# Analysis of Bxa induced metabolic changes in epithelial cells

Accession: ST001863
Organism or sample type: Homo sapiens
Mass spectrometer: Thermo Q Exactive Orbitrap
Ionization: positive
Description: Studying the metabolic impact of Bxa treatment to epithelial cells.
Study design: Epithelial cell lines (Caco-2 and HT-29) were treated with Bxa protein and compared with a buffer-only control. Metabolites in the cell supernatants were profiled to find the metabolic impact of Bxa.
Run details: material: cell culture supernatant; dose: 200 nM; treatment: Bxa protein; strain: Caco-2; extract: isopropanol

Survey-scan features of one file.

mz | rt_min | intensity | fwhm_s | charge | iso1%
659.288 | 1.54 | 1.2e5 | 8 | 1 | 38
463.131 | 1.54 | 1.7e4 | 3 | - | -
72.815 | 1.54 | 7.5e4 | 3 | - | -
377.230 | 1.54 | 5.8e4 | 4 | 1 | 22
204.087 | 1.54 | 1.9e4 | 4 | - | -
420.332 | 1.55 | 6.0e4 | 4 | 1 | 26
403.233 | 1.55 | 3.5e4 | 4 | 1 | 22
429.373 | 1.55 | 3.2e4 | 5 | 1 | 34
515.135 | 1.55 | 1.4e5 | 4 | 1 | 30
532.162 | 1.55 | 7.8e4 | 4 | 1 | 32
584.253 | 1.55 | 4.0e4 | 4 | 1 | 28
431.095 | 1.55 | 2.5e4 | 3 | 1 | 25
462.210 | 1.56 | 4.2e4 | 4 | 1 | 29
127.112 | 1.56 | 2.4e4 | 5 | - | -
788.288 | 1.57 | 8.3e4 | 3 | 1 | 37
389.269 | 1.57 | 1.0e5 | 5 | - | -
172.115 | 1.57 | 4.8e4 | 6 | - | -
740.277 | 1.57 | 2.0e4 | 4 | 1 | 56
422.291 | 1.57 | 1.9e4 | 4 | - | -
537.192 | 1.57 | 1.9e4 | 4 | - | -
668.256 | 1.58 | 1.6e5 | 4 | 1 | 35
489.211 | 1.58 | 1.3e5 | 3 | 1 | 26
467.228 | 1.58 | 5.6e4 | 4 | 1 | 20
345.257 | 1.58 | 2.0e4 | 4 | - | -
405.264 | 1.58 | 1.8e4 | 7 | - | -
512.286 | 1.58 | 1.2e5 | 4 | 1 | 26
337.144 | 1.58 | 5.8e4 | 4 | - | -
511.194 | 1.58 | 5.3e4 | 3 | 1 | 29
534.270 | 1.58 | 4.1e4 | 3 | 1 | 30
531.408 | 1.59 | 1.4e5 | 4 | 1 | 36
163.075 | 1.59 | 1.1e5 | 4 | 1 | 11
343.154 | 1.59 | 7.5e4 | 3 | 1 | 18
395.207 | 1.59 | 6.6e4 | 7 | 1 | 23
167.034 | 1.59 | 4.3e4 | 5 | - | -
556.255 | 1.59 | 3.8e4 | 4 | - | -
596.234 | 1.59 | 3.4e4 | 3 | 1 | 35
390.272 | 1.59 | 2.6e4 | 4 | - | -
311.295 | 1.59 | 2.1e4 | 4 | - | -
321.167 | 1.59 | 1.3e5 | 4 | 1 | 16
542.207 | 1.59 | 5.6e4 | 5 | 1 | 28
528.223 | 1.59 | 4.4e4 | 4 | 1 | 25
546.234 | 1.59 | 3.3e4 | 3 | 1 | 32
353.139 | 1.59 | 2.5e4 | 3 | - | -
576.302 | 1.59 | 2.3e4 | 4 | 1 | 38
360.181 | 1.59 | 2.1e4 | 4 | - | -
553.390 | 1.59 | 2.0e4 | 3 | - | -
504.281 | 1.60 | 1.4e5 | 4 | 1 | 25
429.262 | 1.60 | 4.6e4 | 3 | 1 | 31
452.338 | 1.60 | 4.4e4 | 4 | 1 | 25
474.234 | 1.60 | 2.9e4 | 4 | - | -
422.186 | 1.60 | 2.9e4 | 4 | - | -
445.259 | 1.60 | 2.6e4 | 4 | 1 | 42
339.290 | 1.60 | 1.9e4 | 5 | - | -
583.216 | 1.61 | 4.6e4 | 2 | 1 | 29
424.306 | 1.61 | 4.5e4 | 4 | 1 | 30
562.323 | 1.61 | 4.3e4 | 4 | - | -
269.248 | 1.61 | 3.9e4 | 4 | - | -
514.192 | 1.61 | 3.3e4 | 4 | 1 | 28
606.292 | 1.61 | 3.0e4 | 3 | 1 | 31
402.213 | 1.61 | 8.2e4 | 4 | 1 | 21
405.160 | 1.61 | 2.3e4 | 5 | - | -
650.281 | 1.61 | 1.8e4 | 3 | - | -
734.277 | 1.62 | 1.1e5 | 4 | 1 | 41
518.260 | 1.62 | 8.5e4 | 4 | 1 | 25
562.286 | 1.62 | 2.8e4 | 5 | - | -
425.145 | 1.62 | 2.6e4 | 4 | - | -
116.053 | 1.62 | 2.4e4 | 6 | - | -
600.245 | 1.62 | 2.2e4 | 3 | - | -
281.102 | 1.62 | 1.8e4 | 6 | - | -
686.266 | 1.62 | 4.3e4 | 3 | 1 | 45
428.998 | 1.62 | 2.4e4 | 3 | - | -
548.157 | 1.62 | 2.0e4 | 3 | - | -
386.210 | 1.63 | 5.5e4 | 7 | 1 | 22
531.130 | 1.63 | 5.1e4 | 3 | 1 | 29
346.223 | 1.63 | 4.6e4 | 10 | 1 | 16
297.243 | 1.63 | 3.9e4 | 6 | - | -
485.239 | 1.63 | 2.3e4 | 5 | - | -
542.224 | 1.63 | 2.2e4 | 3 | - | -
502.265 | 1.64 | 1.6e5 | 6 | 1 | 25
369.352 | 1.64 | 1.4e5 | 4 | 1 | 25
270.279 | 1.64 | 6.7e4 | 3 | 1 | 19
338.212 | 1.64 | 5.6e4 | 3 | 1 | 29
597.218 | 1.64 | 3.0e4 | 3 | - | -
377.196 | 1.64 | 2.9e4 | 2 | - | -
295.227 | 1.64 | 2.7e4 | 8 | - | -
574.265 | 1.64 | 1.8e4 | 3 | - | -
452.228 | 1.64 | 1.0e5 | 3 | 1 | 28
324.196 | 1.64 | 6.9e4 | 3 | 1 | 37
507.200 | 1.64 | 3.5e4 | 3 | - | -
351.180 | 1.64 | 3.4e4 | 3 | - | -
492.223 | 1.64 | 2.8e4 | 3 | - | -
281.081 | 1.64 | 2.2e4 | 3 | - | -
619.200 | 1.64 | 2.2e4 | 6 | - | -
642.276 | 1.64 | 2.1e4 | 3 | - | -
435.201 | 1.65 | 8.4e4 | 3 | 1 | 26
336.196 | 1.65 | 6.1e4 | 3 | 1 | 30
458.275 | 1.65 | 5.5e4 | 4 | 1 | 23
553.187 | 1.65 | 3.5e4 | 4 | 1 | 43
289.195 | 1.65 | 3.1e4 | 3 | - | -
620.365 | 1.65 | 2.3e4 | 4 | - | -
